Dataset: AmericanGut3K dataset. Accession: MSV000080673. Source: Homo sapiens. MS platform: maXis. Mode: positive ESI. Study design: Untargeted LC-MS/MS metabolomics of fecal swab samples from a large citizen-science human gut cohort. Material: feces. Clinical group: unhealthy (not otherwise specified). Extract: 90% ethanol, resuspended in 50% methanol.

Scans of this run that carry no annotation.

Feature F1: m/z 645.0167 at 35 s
strong (>30%): 244.9073 312.9929 367.8957 395.4319 401.1807 409.0428 436.6618 441.1264 489.0301 489.8698 514.9572 520.2245 520.9950 525.1263 533.1425 539.0502 572.4664 579.9022 590.0718 598.4901 603.9573 608.1440 609.0482 610.8992 637.5762 641.2300 645.0107

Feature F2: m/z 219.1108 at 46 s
strong (>30%): 136.9237 154.9311 172.0966 177.0077 178.9485 194.9369 195.0120 201.9472 217.1007 219.1089
medium (5-30%): 159.9668 172.0293 175.0050 191.0550

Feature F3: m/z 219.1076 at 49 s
strong (>30%): 217.1027 219.1096
medium (5-30%): 86.0933 98.0207 130.9978 133.0138 134.9568 140.9838 144.9988 154.9382 159.0040 171.9799 176.9266 178.9242 202.1089 211.2038 212.9504

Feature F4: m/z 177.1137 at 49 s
strong (>30%): 91.0535 94.9000 117.0665 119.0478 131.0021 158.9590 160.0561
medium (5-30%): 135.9226 157.9996 160.0034

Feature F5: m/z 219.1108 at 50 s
strong (>30%): 217.1061 219.1096
medium (5-30%): 90.0552 97.9887 165.0909 168.9172 177.0046

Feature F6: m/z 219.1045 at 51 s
strong (>30%): 217.1046
medium (5-30%): 90.0523 92.1243 93.0189 163.0622 166.0874 172.0383 194.9971 198.0010

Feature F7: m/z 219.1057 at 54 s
strong (>30%): 214.9335 217.1064 219.1062
medium (5-30%): 84.9574 95.0471 115.9930 131.9727 147.1066 168.9986 180.9415 187.9323 189.0176 190.0317

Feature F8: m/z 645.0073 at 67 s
strong (>30%): 372.7904 380.4448 385.0898 423.9463 435.5345 456.8528 475.9738 477.0416 495.3526 514.9086 519.3392 540.0052 555.1793 555.8697 591.9664 611.2598 616.6254 638.8576

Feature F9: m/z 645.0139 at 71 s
strong (>30%): 390.3745 450.7478 505.5107 548.6915 571.2991 641.7210 645.0065
medium (5-30%): 335.1116 338.0665 364.7106 371.1928 528.6752 555.8444

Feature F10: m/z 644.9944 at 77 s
strong (>30%): 214.8770 278.1528 338.9118 414.9431 419.9521 491.2488 534.1552 548.3152 552.3981 561.2363 588.1678 604.0067 645.0003
medium (5-30%): 316.9085

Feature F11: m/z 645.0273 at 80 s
strong (>30%): 263.0435 282.0937 320.8511 321.9976 338.8423 350.7746 372.9529 387.7390 432.7371 443.2412 448.6976 458.8313 498.9241 558.3304 562.0176 614.9405 642.7800

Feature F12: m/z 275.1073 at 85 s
strong (>30%): 275.1105
medium (5-30%): 160.9098 178.9621 180.9378 186.9013 226.9570 231.1276 232.9838 234.9549 250.9380 259.1067
weak (<5%): 212.8707

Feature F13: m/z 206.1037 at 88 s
strong (>30%): 146.0618 188.0692
medium (5-30%): 118.0628 130.0654 137.0587 170.0584 189.0728
weak (<5%): 159.0933 179.0069 195.9732

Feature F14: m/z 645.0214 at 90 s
strong (>30%): 151.0193 293.7945 316.8885 324.9078 365.4135 413.8990 456.0243 468.8458 487.1676 553.5139 573.8019 575.0571 579.1243 593.2517 645.0206
medium (5-30%): 384.7720 552.8873

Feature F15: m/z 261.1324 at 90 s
strong (>30%): 261.1298
medium (5-30%): 151.1043 219.8676 226.1320 238.8516 259.1111
weak (<5%): 239.8603

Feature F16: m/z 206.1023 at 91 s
strong (>30%): 188.0705
medium (5-30%): 118.0631 144.0835 146.0587 159.0910 170.0590 181.9436 189.0727
weak (<5%): 119.0659 131.0717 195.0618

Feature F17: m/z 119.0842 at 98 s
strong (>30%): 119.0856
medium (5-30%): 91.0550 93.0160 102.0538 116.0609

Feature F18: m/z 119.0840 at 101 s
strong (>30%): 119.0847
medium (5-30%): 91.0539 92.0556
weak (<5%): 79.0517

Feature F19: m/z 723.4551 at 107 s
strong (>30%): 381.2041 399.2185 552.3355 553.3329
medium (5-30%): 149.0166 172.1293 184.0993 194.1180 210.0761 216.0944 228.0407 246.0985 358.9695 363.2015 367.1916 381.0326 381.0571 382.0510 382.2060 383.1971 386.0764 400.2184 505.2074 520.0770 552.2653 590.2703 591.2741 675.8716

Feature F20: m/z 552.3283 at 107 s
strong (>30%): 381.2058 399.2206
medium (5-30%): 149.0237 172.1313 176.1020 209.0807 210.0837 212.8755 228.0932 246.0061 246.0666 246.1001 264.9783 297.0927 298.0990 355.2192 363.1940 381.1640 382.0953 382.2093 399.1246 400.2204 432.9056 512.0670 534.3179
weak (<5%): 211.0828 399.0301

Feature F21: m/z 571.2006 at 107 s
strong (>30%): 297.0913 397.1797
medium (5-30%): 172.1345 203.0638 230.1081 245.0587 254.9119 305.1532 335.1799 336.1828 353.1903 354.1866 380.1798 385.1991 387.1618 399.1427 399.1863 400.1297 403.1886 406.7422 412.0880 415.2040 437.9712 533.2837 568.2266 568.3055 569.3061 571.1970

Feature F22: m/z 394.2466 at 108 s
strong (>30%): 172.1326
medium (5-30%): 91.0758 137.0977 149.0221 154.1222 173.1352 213.0468 229.9869 328.1812 361.2820
weak (<5%): 125.0628 156.1214 210.0837 262.8196 293.0120 297.1441 319.1602

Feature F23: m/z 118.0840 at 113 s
strong (>30%): 91.0526 118.0851
weak (<5%): 103.0552

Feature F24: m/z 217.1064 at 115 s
strong (>30%): 217.1038
medium (5-30%): 135.0414 156.8887 183.9862 184.0330 194.9420 197.9537

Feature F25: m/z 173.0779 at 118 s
strong (>30%): 137.0954 154.1219
medium (5-30%): 119.0839 155.1253 173.0759
weak (<5%): 93.0661

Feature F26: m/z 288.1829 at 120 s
strong (>30%): 270.1710 288.1812
medium (5-30%): 135.9437 137.0959 152.1055 154.0411 154.1207 160.9093 166.1192 169.0354 172.1358 183.1842 196.1299 208.1364 209.1375 214.1449 237.9009 244.1469 248.8463 249.9519 278.0265
weak (<5%): 155.1270 179.1084 206.1526 210.1516 226.1326 245.9980 263.9009

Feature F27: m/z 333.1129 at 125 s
strong (>30%): 166.1228 262.1439 316.1750 333.1150
medium (5-30%): 154.1219 172.1331 196.1321 250.1483 280.1556 298.1656 317.1800
weak (<5%): 184.1336 275.1131 299.1693

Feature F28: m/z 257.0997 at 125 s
strong (>30%): 257.1002
weak (<5%): 124.9703 133.0860 141.0704 153.1092 196.0940 196.9482 204.9287 210.1409 212.1294 214.9980 221.1508 222.1492 233.0155 239.1546 247.0794 255.0180

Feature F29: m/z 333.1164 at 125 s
strong (>30%): 166.1209 316.1752 333.1167
medium (5-30%): 154.1217 167.1268 184.1331 196.1324 250.1457 262.1447 280.1532 298.1656 317.1784
weak (<5%): 137.0971 138.1241

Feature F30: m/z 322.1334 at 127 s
strong (>30%): 320.1390
medium (5-30%): 262.1337 322.1317
weak (<5%): 233.0626

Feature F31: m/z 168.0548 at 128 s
strong (>30%): 168.0543
medium (5-30%): 84.9583 139.0516
weak (<5%): 95.0245 97.9944 113.0392 119.0349 123.0407 125.9853 126.0479 130.0481 137.0739 139.9877 143.9937 144.9541 146.0403 147.0370 148.0556 156.0303 159.0298

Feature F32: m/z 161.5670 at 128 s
strong (>30%): 126.0449 139.0517 148.0549
medium (5-30%): 100.9874 113.0356 117.0379 118.9903 127.0403 133.0141 135.0458 139.0302 142.9977 145.0158 155.0068

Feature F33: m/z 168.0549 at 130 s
strong (>30%): 168.0546
medium (5-30%): 125.9848 126.0427 139.0516
weak (<5%): 84.9576 113.0374 117.0456 127.0066 133.0148 133.0318 143.9719 144.9808 146.0442 147.0368 148.0592 151.0844 153.0442 155.0439 163.0278

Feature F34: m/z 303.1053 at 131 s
strong (>30%): 303.1060
medium (5-30%): 129.9163 154.1193 172.0749 196.1319 250.1428 258.0172 263.0151 276.9053 284.1820 286.1648 289.9249 301.2008
weak (<5%): 152.0046 200.9928 214.1189 251.9859 261.9085 281.0243 287.1606 301.2391

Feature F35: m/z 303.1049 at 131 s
strong (>30%): 303.1051
medium (5-30%): 208.1333 216.0370 286.1690 298.8211 301.1202
weak (<5%): 130.0626 132.0780 146.0780 154.1196 235.9979 239.0252 245.0962 250.1378 263.8871 270.2632 272.0377 287.1784 289.0269 299.9824

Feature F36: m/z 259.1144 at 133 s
strong (>30%): 259.1144
medium (5-30%): 84.0770 163.0339 198.1493 199.0698 228.1579 234.9595 234.9929 235.0457
weak (<5%): 145.0243 165.9781 166.0922 174.0922 240.1986

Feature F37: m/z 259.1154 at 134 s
strong (>30%): 259.1167
medium (5-30%): 84.0776 115.9586 137.0967 160.0296 161.0948 173.0276 177.9416 180.1415 181.0559 181.0794 234.9574

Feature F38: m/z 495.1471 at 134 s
strong (>30%): 495.1506
medium (5-30%): 142.9396 191.0698 197.0490 213.9877 214.9816 247.0586 287.1452 306.0479 327.1393 372.9969 375.1524 375.2063 381.0896 397.2042 410.2420 415.1561 426.0222 427.1320 464.4966 471.0384 493.1181 493.1673
weak (<5%): 172.1290 307.0164 416.1953

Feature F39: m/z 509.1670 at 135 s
strong (>30%): 509.1597
medium (5-30%): 89.0570 135.0152 195.0662 258.0278 266.0158 343.1836 373.0315 449.4547 507.1273
weak (<5%): 107.0857 145.0338 215.1389 224.9991 239.0895 261.9402 287.1432 315.9483 321.1527 328.2183 354.1121 371.1581 409.1528 429.1708 433.8478 461.0317 471.2642 491.1696

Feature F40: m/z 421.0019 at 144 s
strong (>30%): 419.0056 420.9991
medium (5-30%): 85.0246 103.0420 139.0377 144.9546 153.0038 158.9978 171.1013 182.9594 185.0939 199.1492 210.9426 220.9395 221.0201 238.9848 239.0484 240.9832 242.9799 261.1132 286.1103 300.8368 313.1962 366.0945 377.9742 398.0399 399.0397 405.1666

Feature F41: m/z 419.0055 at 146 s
strong (>30%): 419.0087
medium (5-30%): 85.0263 101.0568 129.1007 150.0507 164.0179 179.0874 182.9951 189.0076 191.0974 200.9868 221.0126 223.0174 228.1633 230.8694 235.9966 237.9788 238.9801 240.9940 278.9891 302.9108 326.9732 328.9665 329.9373 341.0771 344.9747 377.1506 380.1324

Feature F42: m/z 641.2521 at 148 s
strong (>30%): 371.2277
medium (5-30%): 89.0582 133.0857 156.0107 177.1112 271.0321 372.2289

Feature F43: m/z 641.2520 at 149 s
strong (>30%): 371.2279
medium (5-30%): 89.0575 133.0864 156.0103 177.1129 271.0306 372.2306

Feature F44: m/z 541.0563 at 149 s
strong (>30%): 156.0109 271.0315
medium (5-30%): 272.0371 273.0279

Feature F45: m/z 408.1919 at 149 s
strong (>30%): 349.1823 408.1917
medium (5-30%): 350.1843

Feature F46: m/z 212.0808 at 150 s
strong (>30%): 212.0814
medium (5-30%): 114.9655 139.0511 146.0418 148.0558 161.0648 174.0715 177.0762 183.0768
weak (<5%): 100.9435 117.0392 118.0364 125.9879 130.9336 131.9180 131.9708 142.9570 145.0341 159.0400 163.0266 169.9666 177.0468 177.9278 178.1217 189.0414 193.1853 195.0637 207.0523

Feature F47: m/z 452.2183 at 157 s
strong (>30%): 393.2094 452.2175
medium (5-30%): 394.2141
weak (<5%): 395.2122

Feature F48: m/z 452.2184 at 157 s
strong (>30%): 393.2077 452.2175
medium (5-30%): 394.2136

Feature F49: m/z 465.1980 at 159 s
strong (>30%): 465.1916
medium (5-30%): 161.0447 175.1004 177.1095 239.1524 320.0165 321.0080 326.0868 349.1819 362.1992 375.4262 407.1842 444.2321
weak (<5%): 154.1275 161.1304 183.8663 221.0094 221.1338 263.1534 269.1572 321.0340 327.1991 371.1934 377.1354 423.0083 435.2326 438.9762 461.7357

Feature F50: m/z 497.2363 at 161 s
strong (>30%): 495.2397 497.2357

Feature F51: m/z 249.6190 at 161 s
strong (>30%): 161.0640 189.0429 227.1036 233.0694
medium (5-30%): 89.0557 106.8485 139.0510 145.0157 152.0588 163.0293 183.0762 187.0280 196.0834 205.0898 207.0537 234.0748
weak (<5%): 228.1102
